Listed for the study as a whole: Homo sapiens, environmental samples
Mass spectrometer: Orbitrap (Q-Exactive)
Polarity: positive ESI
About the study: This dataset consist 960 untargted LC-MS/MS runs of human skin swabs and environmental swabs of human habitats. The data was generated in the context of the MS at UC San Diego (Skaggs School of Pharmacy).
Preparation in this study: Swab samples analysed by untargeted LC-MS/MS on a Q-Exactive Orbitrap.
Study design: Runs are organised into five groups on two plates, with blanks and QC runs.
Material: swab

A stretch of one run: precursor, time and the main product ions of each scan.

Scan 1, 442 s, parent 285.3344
85.102	1
285.334	100

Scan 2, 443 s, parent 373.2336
90.977	71
98.891	3
327.227	100
328.201	5
328.230	25
344.190	4
373.236	26

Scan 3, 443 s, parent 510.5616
85.102	4
89.061	4
142.892	2
156.081	2
198.922	2
205.197	2
250.817	2
254.287	3
258.281	3
469.388	3
474.672	2
492.560	11
510.561	100

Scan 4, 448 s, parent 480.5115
85.102	32
88.077	27
89.061	50
90.978	54
95.057	21
107.968	28
198.895	25
228.235	30
256.267	100
409.789	24

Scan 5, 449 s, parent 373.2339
80.949	4
85.077	3
90.977	60
115.130	3
123.946	3
327.227	100
328.200	4
328.235	16
361.707	3
373.237	19

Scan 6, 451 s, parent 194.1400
83.061	32
85.077	40
97.076	32
109.076	34
110.072	53
111.092	64
112.087	92
135.044	62
136.087	100
137.107	26
138.102	33
149.082	43
150.104	28
151.100	30
152.118	37
153.115	45
177.113	59
194.143	67

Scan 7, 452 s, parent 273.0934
95.062	23
97.066	28
97.077	26
110.073	84
112.089	65
122.072	31
124.088	31
136.089	28
148.089	73
149.084	32
150.104	100
165.010	35
174.011	93
176.008	37
201.166	30
203.145	23
232.072	24
233.077	32

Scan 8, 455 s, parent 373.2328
85.077	3
90.977	80
327.193	7
327.227	100
328.236	21
373.238	16

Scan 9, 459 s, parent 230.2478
83.062	40
107.062	29
109.078	24
110.073	28
122.073	46
124.089	24
137.084	23
148.089	100
149.073	31
149.084	57
150.068	79
163.098	36
173.085	24
189.113	82
190.109	76
191.119	30
212.241	31
214.112	28

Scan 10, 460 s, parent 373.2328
75.983	3
81.071	3
90.977	68
135.097	3
244.191	3
248.896	3
261.801	3
327.193	6
327.227	100
328.231	26
373.236	21

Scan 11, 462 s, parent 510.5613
77.064	1
80.949	6
85.102	6
89.061	2
90.978	3
142.940	15
230.279	2
254.288	8
282.321	8
302.345	2
374.240	2
486.067	2
492.559	8
493.560	5
510.560	100

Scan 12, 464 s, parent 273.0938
80.948	34
88.077	3
90.978	3
106.087	3
124.088	7
148.088	7
150.104	9
151.942	2
165.009	4
190.098	2
201.166	2
206.009	9
230.144	8
231.127	7
232.072	3
233.080	3
256.266	3
273.094	100

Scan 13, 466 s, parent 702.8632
90.977	42
158.964	51
226.951	100
227.955	4
294.938	7
362.926	18
430.913	6

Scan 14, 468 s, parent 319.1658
90.978	3
107.061	1
149.073	2
182.896	1
184.889	36
213.116	2
234.864	2
237.116	1
252.876	4
256.847	1
274.854	5
278.144	2
319.166	100

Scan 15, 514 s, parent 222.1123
99.046	8
113.965	20
119.051	30
131.975	6
132.960	9
137.966	18
141.961	18
155.977	100
156.983	39
159.948	8
159.972	20
163.041	14
174.996	25
177.959	65
178.125	24
182.964	7
200.976	92
205.125	7

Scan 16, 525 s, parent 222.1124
95.087	8
113.965	23
114.949	9
119.049	36
137.966	24
141.960	35
149.025	10
155.975	93
156.983	38
159.948	18
159.971	35
163.041	23
174.995	19
177.956	81
178.123	37
199.998	8
200.972	100
222.116	93
